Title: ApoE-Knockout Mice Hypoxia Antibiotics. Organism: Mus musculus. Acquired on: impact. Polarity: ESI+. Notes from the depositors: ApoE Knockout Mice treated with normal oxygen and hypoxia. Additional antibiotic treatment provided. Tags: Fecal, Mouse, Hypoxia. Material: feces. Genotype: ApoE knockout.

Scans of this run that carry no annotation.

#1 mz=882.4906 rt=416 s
| m/z | rel. int. |
|---|---|
| 104.1063 | 8 |
| 184.0751 | 9 |
| 243.2934 | 8 |
| 267.1239 | 9 |
| 267.9929 | 8 |
| 268.9961 | 5 |
| 283.9972 | 7 |
| 285.0019 | 7 |
| 288.9707 | 8 |
| 303.9818 | 14 |
| 305.9810 | 100 |
| 306.9788 | 11 |
| 307.9797 | 16 |
| 308.9768 | 7 |
| 505.3411 | 5 |
| 577.5193 | 6 |
| 603.5325 | 6 |
| 605.5410 | 8 |
| 813.7911 | 8 |
| 827.9174 | 9 |
| 880.4714 | 7 |
| 882.4941 | 23 |

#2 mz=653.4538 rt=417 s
| m/z | rel. int. |
|---|---|
| 147.0646 | 5 |
| 162.9593 | 5 |
| 176.1078 | 4 |
| 178.1197 | 7 |
| 187.1311 | 4 |
| 195.0615 | 4 |
| 218.0869 | 5 |
| 218.1540 | 100 |
| 219.1572 | 29 |
| 236.2324 | 6 |
| 254.2798 | 5 |
| 264.2677 | 5 |
| 283.2863 | 7 |
| 300.2821 | 6 |
| 305.2474 | 5 |
| 311.1977 | 6 |
| 396.2552 | 5 |
| 435.2995 | 79 |
| 436.3026 | 32 |
| 437.3076 | 7 |
| 505.3273 | 4 |
| 570.3830 | 4 |

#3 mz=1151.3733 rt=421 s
| m/z | rel. int. |
|---|---|
| 100.1380 | 8 |
| 117.0978 | 12 |
| 146.9838 | 13 |
| 184.0740 | 100 |
| 185.0780 | 14 |
| 577.5260 | 11 |
| 599.5010 | 8 |
| 600.5156 | 7 |
| 626.5322 | 6 |
| 699.5007 | 7 |
| 723.4875 | 7 |
| 724.4978 | 6 |
| 749.4951 | 7 |
| 757.5527 | 9 |
| 758.5562 | 6 |
| 760.5759 | 17 |
| 761.5757 | 14 |
| 762.5855 | 6 |
| 774.5801 | 7 |
| 782.5660 | 53 |
| 783.5574 | 16 |
| 784.5654 | 17 |

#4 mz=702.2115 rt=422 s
| m/z | rel. int. |
|---|---|
| 167.0575 | 23 |
| 184.0755 | 25 |
| 223.0632 | 63 |
| 224.0660 | 18 |
| 225.0450 | 31 |
| 227.0300 | 12 |
| 285.0106 | 30 |
| 286.0120 | 15 |
| 297.0826 | 11 |
| 299.0609 | 68 |
| 300.0621 | 15 |
| 303.0232 | 31 |
| 341.0172 | 24 |
| 355.0694 | 100 |
| 356.0698 | 22 |
| 357.0664 | 13 |
| 359.0289 | 50 |
| 360.0284 | 18 |
| 371.0987 | 24 |
| 373.0824 | 16 |
| 429.0887 | 17 |
| 430.0901 | 11 |

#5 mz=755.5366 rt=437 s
| m/z | rel. int. |
|---|---|
| 115.0794 | 6 |
| 117.0914 | 19 |
| 125.0085 | 5 |
| 137.1026 | 5 |
| 146.9838 | 13 |
| 175.1367 | 8 |
| 184.0741 | 100 |
| 233.1758 | 5 |
| 273.1889 | 5 |
| 409.2511 | 6 |
| 549.4869 | 5 |
| 567.3055 | 5 |
| 571.4802 | 6 |
| 572.4743 | 6 |
| 573.4857 | 7 |
| 583.3684 | 5 |
| 660.7410 | 5 |
| 690.9935 | 5 |
| 695.4099 | 7 |
| 696.4763 | 5 |
| 711.3690 | 6 |
| 752.6175 | 5 |

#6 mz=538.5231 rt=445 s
| m/z | rel. int. |
|---|---|
| 95.0861 | 4 |
| 96.0810 | 4 |
| 105.0657 | 3 |
| 117.0894 | 4 |
| 117.1411 | 3 |
| 123.1586 | 4 |
| 135.0805 | 4 |
| 140.0600 | 4 |
| 174.0213 | 4 |
| 184.2036 | 4 |
| 252.2696 | 8 |
| 264.2679 | 34 |
| 265.2680 | 12 |
| 266.2788 | 4 |
| 281.2935 | 25 |
| 282.2802 | 100 |
| 283.2365 | 4 |
| 283.2833 | 12 |
| 299.3054 | 17 |
| 300.3085 | 6 |
| 311.1490 | 4 |
| 485.4462 | 3 |

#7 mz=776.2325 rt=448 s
| m/z | rel. int. |
|---|---|
| 167.0567 | 21 |
| 184.0733 | 52 |
| 223.0663 | 41 |
| 225.0446 | 33 |
| 281.0543 | 30 |
| 285.0124 | 28 |
| 297.0839 | 27 |
| 299.0612 | 54 |
| 300.0693 | 22 |
| 301.0597 | 21 |
| 303.0227 | 21 |
| 341.0125 | 13 |
| 355.0712 | 100 |
| 356.0712 | 18 |
| 357.0694 | 39 |
| 359.0273 | 47 |
| 360.0380 | 23 |
| 371.1013 | 17 |
| 373.0839 | 30 |
| 374.0891 | 16 |
| 429.0837 | 30 |
| 445.1178 | 13 |
